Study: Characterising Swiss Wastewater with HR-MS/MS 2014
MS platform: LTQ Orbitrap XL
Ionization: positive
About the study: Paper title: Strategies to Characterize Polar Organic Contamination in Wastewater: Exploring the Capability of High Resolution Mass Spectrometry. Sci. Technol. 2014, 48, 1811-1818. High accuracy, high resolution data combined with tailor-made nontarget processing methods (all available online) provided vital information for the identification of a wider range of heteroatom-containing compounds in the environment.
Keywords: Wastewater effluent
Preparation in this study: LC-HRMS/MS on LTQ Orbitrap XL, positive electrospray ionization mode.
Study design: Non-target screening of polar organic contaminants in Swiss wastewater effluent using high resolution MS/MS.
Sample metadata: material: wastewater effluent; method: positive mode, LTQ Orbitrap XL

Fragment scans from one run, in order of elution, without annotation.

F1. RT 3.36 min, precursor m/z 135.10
(88.86, 100)
(116.98, 44)
(72.93, 30)

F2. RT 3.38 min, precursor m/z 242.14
(185.90, 100)
(200.00, 87)
(224.04, 64)
(225.00, 24)
(140.94, 18)
(157.90, 18)
(182.97, 7)
(212.08, 7)
(192.97, 6)
(226.96, 6)
(209.82, 6)
(212.94, 5)
(156.12, 5)
(170.88, 4)
(127.01, 3)
(163.09, 3)

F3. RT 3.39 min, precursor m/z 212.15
(169.99, 100)
(133.90, 75)
(183.98, 31)
(195.00, 30)
(193.87, 29)
(167.05, 18)
(182.95, 15)
(179.93, 14)
(163.08, 10)
(142.04, 10)
(154.03, 7)
(169.11, 5)
(151.91, 4)
(150.18, 4)
(203.72, 4)
(113.93, 4)
(182.01, 3)
(92.95, 3)
(126.83, 3)
(127.88, 3)
(166.12, 3)

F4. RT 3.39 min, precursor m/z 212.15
(212.12, 100)
(134.07, 62)
(183.08, 12)
(184.09, 6)
(170.10, 6)
(93.04, 4)
(93.02, 3)
(152.47, 3)
(96.65, 3)
(173.84, 3)
(71.04, 3)
(83.04, 3)
(69.51, 3)
(57.77, 3)
(103.39, 3)
(139.25, 2)
(140.25, 2)
(105.95, 2)
(123.66, 2)
(123.71, 2)
(66.15, 2)
(133.89, 2)
(99.17, 2)
(99.17, 2)

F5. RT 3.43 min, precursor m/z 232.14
(214.02, 100)
(173.98, 51)
(214.98, 37)
(171.89, 20)
(175.97, 11)
(187.04, 4)
(172.90, 3)

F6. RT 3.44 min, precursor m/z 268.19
(182.99, 100)
(106.89, 52)
(181.98, 43)
(116.98, 35)
(250.99, 30)
(210.03, 28)
(249.99, 27)
(89.91, 17)
(128.96, 15)
(208.91, 11)
(198.04, 8)
(125.03, 8)
(124.02, 8)
(85.93, 7)
(130.82, 6)
(223.06, 5)
(79.02, 5)
(114.86, 5)
(105.03, 4)
(197.03, 4)
(207.04, 3)
(236.13, 3)
(86.91, 3)

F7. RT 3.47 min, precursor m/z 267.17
(181.97, 100)
(208.99, 27)
(123.94, 12)
(85.91, 8)

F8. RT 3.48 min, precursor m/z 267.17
(124.08, 100)
(182.12, 60)
(98.06, 26)
(86.06, 17)
(97.06, 15)
(209.13, 5)

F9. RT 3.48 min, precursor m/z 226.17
(197.01, 100)
(169.98, 93)
(208.99, 91)
(183.98, 74)
(208.01, 57)
(156.05, 26)
(180.97, 25)
(183.05, 18)
(114.04, 16)
(84.97, 14)
(68.94, 11)
(141.94, 11)
(197.97, 7)
(70.86, 7)
(179.92, 7)
(193.97, 7)
(165.03, 6)
(155.11, 4)
(98.87, 4)
(148.00, 3)
(194.97, 3)

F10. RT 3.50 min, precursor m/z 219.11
(200.98, 100)
(203.04, 45)
(172.97, 34)
(201.96, 29)
(183.98, 20)
(186.96, 16)
(177.05, 14)
(137.02, 13)
(174.71, 9)
(151.06, 7)
(78.00, 6)
(135.04, 6)
(161.78, 5)
(189.90, 5)
(149.11, 5)
(159.96, 5)
(190.88, 4)
(132.19, 4)
(160.85, 4)
(183.00, 3)

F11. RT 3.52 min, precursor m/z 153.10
(83.89, 100)
(134.93, 26)
(135.86, 16)
(108.88, 4)
(110.90, 4)

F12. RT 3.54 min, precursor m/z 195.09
(137.91, 100)
(176.95, 74)
(162.92, 41)
(178.00, 9)
(89.00, 7)
(167.06, 6)
(148.89, 6)
(152.99, 6)
(132.97, 5)
(72.00, 4)
(136.14, 4)
(151.02, 3)
(127.20, 3)

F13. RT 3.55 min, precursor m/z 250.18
(160.96, 100)
(231.96, 31)
(233.05, 29)
(87.93, 12)
(190.14, 7)
(130.97, 6)
(137.95, 5)
(143.04, 4)
(218.00, 4)
(158.06, 4)
(104.97, 4)
(162.99, 4)
(119.04, 4)
(176.00, 3)
(218.97, 3)

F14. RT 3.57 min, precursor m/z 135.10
(88.93, 100)
(72.93, 76)
(116.94, 72)
(106.89, 15)
(89.88, 7)

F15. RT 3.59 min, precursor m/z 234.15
(216.08, 100)
(216.96, 76)
(206.12, 48)
(148.01, 40)
(146.04, 30)
(188.15, 30)
(175.05, 29)
(160.02, 25)
(185.02, 21)
(201.96, 18)
(175.99, 17)
(190.95, 17)
(117.04, 11)
(147.11, 10)
(129.03, 10)
(198.87, 9)
(159.10, 8)
(158.03, 8)
(163.11, 8)
(177.11, 7)
(149.90, 6)
(120.11, 5)
(131.02, 5)
(173.97, 5)
(144.94, 5)
(119.12, 5)
(163.98, 4)
(72.04, 4)

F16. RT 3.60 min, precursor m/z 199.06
(71.87, 100)
(166.98, 92)
(181.00, 74)
(181.93, 60)
(140.04, 32)
(134.97, 23)
(127.98, 20)
(139.04, 16)
(141.26, 13)
(170.96, 13)
(136.99, 9)
(74.06, 9)
(123.04, 9)
(156.05, 8)
(152.90, 7)
(152.00, 7)
(126.84, 6)
(101.05, 6)
(162.98, 5)
(132.04, 5)
(190.48, 5)
(168.73, 5)
(59.93, 5)
(169.41, 4)
(157.02, 4)
(172.04, 4)
(124.92, 4)
(123.92, 3)

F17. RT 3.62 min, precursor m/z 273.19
(196.01, 100)
(230.99, 39)
(120.98, 14)
(149.95, 12)
(255.06, 11)
(148.93, 7)
(166.98, 6)
(212.96, 3)
(101.94, 3)
(237.99, 3)

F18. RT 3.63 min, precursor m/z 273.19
(196.10, 100)
(273.19, 66)
(150.10, 34)
(231.14, 29)
(167.07, 27)
(121.14, 21)
(149.09, 19)
(102.12, 7)
(139.07, 5)
(255.17, 5)
(168.11, 4)

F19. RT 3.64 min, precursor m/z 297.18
(234.02, 100)
(261.97, 74)
(122.89, 58)
(261.01, 32)
(282.07, 23)
(280.04, 15)
(186.95, 10)
(279.02, 7)
(281.01, 6)
(233.05, 6)
(231.99, 6)
(278.01, 5)
(264.11, 4)
(251.04, 3)
(266.03, 3)
(250.01, 3)

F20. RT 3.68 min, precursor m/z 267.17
(181.96, 100)
(249.04, 29)
(208.93, 24)
(123.92, 9)
(85.93, 7)
(234.93, 6)
(176.08, 3)
(196.94, 3)

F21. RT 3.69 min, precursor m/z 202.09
(145.91, 100)
(184.94, 47)
(101.97, 31)
(183.97, 18)
(61.90, 14)
(123.95, 10)
(173.86, 6)
(123.05, 5)
(169.86, 4)
(131.94, 4)
(167.07, 3)
(141.99, 3)

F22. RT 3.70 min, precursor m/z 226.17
(169.95, 100)
(184.04, 80)
(208.05, 54)
(208.92, 53)
(156.14, 28)
(182.96, 17)
(141.91, 14)
(193.96, 13)
(198.12, 12)
(84.98, 9)
(180.00, 8)
(210.97, 8)
(197.03, 5)
(181.09, 5)
(217.35, 4)
(70.93, 4)
(181.90, 4)
(185.05, 4)
(155.03, 4)
(167.99, 4)
(98.99, 3)
(140.98, 3)
(168.94, 3)

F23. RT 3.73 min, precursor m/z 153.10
(135.97, 100)
(83.98, 74)
(134.97, 39)
(152.98, 16)
(93.99, 15)
(110.03, 13)
(126.12, 10)
(125.05, 9)
(124.04, 7)
(120.95, 6)
(107.87, 5)
(123.12, 5)
(121.88, 5)
(94.96, 4)
(138.17, 3)
(111.17, 3)

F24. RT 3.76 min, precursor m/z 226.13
(169.99, 100)
(183.95, 64)
(208.01, 42)
(209.05, 41)
(155.99, 27)
(141.98, 17)
(198.08, 15)
(182.95, 14)
(179.98, 13)
(155.00, 12)
(193.94, 10)
(85.00, 8)
(70.88, 6)
(197.02, 6)
(163.04, 5)
(184.97, 4)
(216.60, 4)
(127.99, 3)
(141.13, 3)

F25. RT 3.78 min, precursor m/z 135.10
(72.98, 100)
(116.87, 59)
(89.03, 51)
(89.86, 20)
(118.02, 9)
(105.14, 8)
(75.17, 3)
(98.00, 3)

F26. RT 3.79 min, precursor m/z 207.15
(189.03, 100)
(189.86, 86)
(150.96, 84)
(164.91, 49)
(71.88, 49)
(133.01, 44)
(117.86, 43)
(136.97, 38)
(144.90, 32)
(88.98, 27)
(116.96, 18)
(80.86, 13)
(163.90, 11)
(179.15, 10)
(148.11, 8)
(162.19, 7)
(149.07, 6)
(174.99, 6)
(120.87, 6)
(162.99, 6)
(172.09, 5)
(160.99, 5)
(122.88, 5)
(129.02, 5)
(177.91, 5)
(191.90, 4)
(147.02, 4)
(70.89, 4)

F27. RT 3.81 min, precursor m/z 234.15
(216.94, 100)
(216.01, 71)
(148.03, 58)
(206.06, 51)
(160.01, 37)
(146.08, 35)
(188.01, 31)
(175.07, 29)
(176.10, 15)
(178.02, 14)
(202.04, 13)
(190.55, 13)
(199.15, 13)
(193.00, 11)
(149.10, 11)
(162.11, 7)
(205.06, 6)
(158.05, 5)
(119.93, 5)
(119.10, 4)
(188.85, 4)
(174.04, 4)
(164.05, 4)
(138.09, 3)
(147.04, 3)

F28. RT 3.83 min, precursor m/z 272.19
(195.91, 100)
(230.92, 34)
(256.03, 29)
(255.06, 22)
(123.97, 13)
(120.95, 12)
(149.97, 12)
(140.98, 9)
(122.97, 8)
(148.92, 7)
(238.09, 5)
(167.03, 5)
(140.00, 4)
(102.03, 3)
(213.12, 3)

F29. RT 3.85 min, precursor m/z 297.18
(278.99, 100)
(234.02, 37)
(262.00, 36)
(122.97, 33)
(279.93, 17)
(260.98, 15)
(282.08, 14)
(264.95, 14)
(251.08, 8)
(210.99, 7)
(208.05, 5)
(278.45, 5)
(227.16, 5)
(249.95, 4)
(186.96, 4)
(269.32, 4)
(252.06, 3)
(184.88, 3)

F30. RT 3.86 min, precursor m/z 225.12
(139.92, 100)
(154.97, 51)
(207.02, 17)
(142.92, 9)
(207.95, 6)
(193.05, 4)
(97.94, 4)
(196.97, 4)

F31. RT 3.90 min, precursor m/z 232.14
(213.98, 100)
(214.95, 75)
(173.93, 43)
(175.87, 31)
(162.13, 14)
(203.98, 13)
(112.93, 11)
(187.10, 11)
(200.00, 8)
(125.89, 8)
(190.03, 7)
(186.05, 6)
(203.16, 6)
(197.10, 5)
(188.99, 5)
(158.21, 5)
(173.00, 5)
(111.03, 4)
(158.94, 4)
(187.94, 3)
(144.62, 3)
(161.04, 3)

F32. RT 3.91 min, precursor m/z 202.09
(184.94, 100)
(145.84, 99)
(101.89, 23)
(184.14, 19)
(131.97, 9)
(124.05, 9)
(174.11, 9)
(170.00, 6)
(183.61, 5)

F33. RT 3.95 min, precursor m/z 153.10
(134.94, 100)
(83.95, 98)
(135.98, 45)
(124.02, 35)
(110.88, 19)
(94.94, 16)
(82.16, 10)
(120.91, 9)
(125.97, 8)
(121.95, 7)
(125.11, 6)
(112.00, 4)
(98.00, 3)
(108.00, 3)

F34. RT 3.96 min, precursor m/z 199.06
(167.02, 100)
(71.86, 95)
(180.85, 52)
(134.87, 24)
(127.92, 22)
(182.07, 20)
(170.88, 11)
(140.99, 10)
(152.68, 9)
(139.82, 8)
(125.06, 7)
(74.06, 7)
(165.99, 6)
(168.89, 6)
(141.88, 5)
(140.33, 5)
(138.96, 5)
(115.16, 4)
(116.84, 4)
(126.20, 3)

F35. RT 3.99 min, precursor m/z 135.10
(72.92, 100)
(89.04, 99)
(116.93, 90)
(89.97, 53)
(118.03, 24)
(81.17, 4)
(78.67, 4)

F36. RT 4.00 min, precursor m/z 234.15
(216.95, 100)
(206.04, 59)
(147.87, 57)
(215.97, 41)
(159.92, 40)
(175.13, 37)
(145.93, 36)
(176.03, 29)
(188.16, 27)
(124.04, 24)
(124.99, 21)
(202.03, 18)
(161.98, 16)
(188.98, 13)
(203.91, 10)
(225.24, 9)
(198.85, 9)
(177.03, 9)
(173.96, 9)
(147.03, 8)
(118.98, 7)
(149.08, 7)
(205.11, 7)
(177.76, 6)
(71.80, 6)
(164.04, 6)
(163.03, 6)
(172.30, 5)

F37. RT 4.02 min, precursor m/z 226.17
(143.83, 100)
(142.94, 73)
(169.91, 62)
(184.03, 44)
(209.00, 27)
(156.09, 20)
(208.03, 14)
(142.04, 12)
(198.05, 9)
(149.91, 9)
(182.98, 8)
(194.03, 7)
(216.84, 4)
(154.99, 4)
(70.96, 3)

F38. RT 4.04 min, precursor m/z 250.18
(160.95, 100)
(232.04, 50)
(128.90, 44)
(232.96, 20)
(130.92, 16)
(218.08, 9)
(189.94, 9)
(88.02, 5)
(180.10, 4)

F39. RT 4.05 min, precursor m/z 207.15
(150.92, 100)
(189.90, 71)
(132.90, 41)
(188.93, 39)
(165.04, 39)
(71.84, 32)
(88.91, 30)
(133.94, 26)
(137.03, 26)
(150.01, 21)
(140.09, 20)
(145.04, 14)
(70.95, 13)
(174.99, 9)
(172.16, 7)
(162.09, 7)
(161.08, 6)
(134.94, 6)
(147.87, 6)
(141.11, 5)
(86.02, 4)
(107.10, 4)
(121.97, 4)
(94.09, 4)
(178.98, 4)
(122.97, 4)
(178.08, 3)
(116.98, 3)

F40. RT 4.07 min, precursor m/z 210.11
(194.99, 100)
(169.95, 72)
(150.93, 37)
(193.95, 27)
(180.03, 17)
(162.98, 12)
(167.07, 11)
(149.88, 10)
(149.02, 6)
(168.94, 6)
(184.09, 5)
(196.93, 4)
(177.03, 4)
(128.00, 4)
(127.03, 4)
(133.97, 4)
(155.94, 3)

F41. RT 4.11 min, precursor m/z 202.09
(145.88, 100)
(160.03, 96)
(184.89, 59)
(184.00, 21)
(123.99, 16)
(102.06, 8)
(131.95, 7)
(173.96, 6)
(169.94, 5)
(128.02, 4)
(172.04, 3)
(167.05, 3)

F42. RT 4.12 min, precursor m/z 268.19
(250.92, 100)
(250.07, 59)
(116.88, 47)
(120.91, 37)
(184.11, 16)
(224.88, 14)
(135.05, 12)
(222.98, 10)
(183.06, 10)
(235.96, 9)
(210.01, 8)
(182.12, 8)
(208.98, 8)
(114.98, 6)
(89.97, 6)
(218.22, 5)
(198.03, 5)
(249.21, 5)
(115.88, 5)
(91.04, 4)
(205.99, 4)
(222.03, 4)
(259.17, 4)
(176.94, 4)
(101.94, 4)
(239.23, 3)
(230.20, 3)
(224.05, 3)

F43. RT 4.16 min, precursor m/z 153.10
(84.04, 100)
(134.94, 86)
(120.85, 51)
(135.78, 42)
(95.02, 36)
(108.27, 21)
(125.07, 15)
(117.12, 12)
(110.90, 11)
(83.43, 10)
(93.96, 10)
(138.05, 9)
(106.11, 8)
(131.37, 7)
(97.08, 3)

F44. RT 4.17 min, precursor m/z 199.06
(71.92, 100)
(180.92, 84)
(166.90, 41)
(134.99, 39)
(182.06, 30)
(141.04, 25)
(142.96, 19)
(101.02, 15)
(139.89, 10)
(141.94, 9)
(127.99, 8)
(163.00, 8)
(152.93, 6)
(110.85, 6)
(83.10, 6)
(73.95, 6)
(170.92, 5)
(152.07, 5)
(138.83, 5)
(129.03, 5)
(107.01, 5)
(113.94, 4)
(116.95, 3)
(113.08, 3)
(100.01, 3)

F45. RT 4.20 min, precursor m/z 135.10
(72.93, 100)
(88.83, 62)
(89.92, 30)
(106.78, 27)
(117.11, 19)
(71.17, 4)

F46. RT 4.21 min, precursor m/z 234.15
(174.89, 100)
(216.89, 49)
(215.98, 23)
(148.01, 21)
(206.10, 20)
(188.05, 14)
(145.95, 14)
(175.95, 11)
(160.06, 9)
(201.92, 8)
(198.91, 6)
(173.96, 6)
(147.03, 4)
(157.01, 4)
(197.82, 3)
(125.06, 3)

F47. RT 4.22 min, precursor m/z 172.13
(154.94, 100)
(98.89, 39)
(153.98, 29)
(73.83, 25)
(139.87, 22)
(127.88, 19)
(114.05, 19)
(126.03, 19)
(88.86, 15)
(89.95, 11)
(71.87, 5)
(126.92, 5)
(101.79, 5)
(141.03, 4)
(157.90, 4)

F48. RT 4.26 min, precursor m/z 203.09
(161.12, 100)
(119.10, 45)
(203.17, 11)
(102.07, 6)
(86.03, 6)
(128.08, 4)

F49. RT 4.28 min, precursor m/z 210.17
(194.95, 100)
(118.90, 65)
(93.90, 58)
(169.91, 45)
(194.01, 19)
(179.93, 8)
(163.07, 8)
(156.02, 6)
(183.97, 3)
(165.91, 3)
(177.01, 3)

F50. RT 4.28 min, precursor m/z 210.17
(119.06, 100)
(195.09, 25)
(94.06, 15)
(185.14, 5)
(168.35, 5)
(130.03, 4)
(137.49, 4)
(143.86, 4)
(152.07, 4)
(53.62, 4)
(55.13, 4)
(104.97, 3)
(104.97, 3)

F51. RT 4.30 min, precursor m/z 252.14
(234.91, 100)
(234.11, 14)
(162.96, 10)
(128.91, 8)
(217.08, 7)
(164.97, 4)
(220.00, 3)
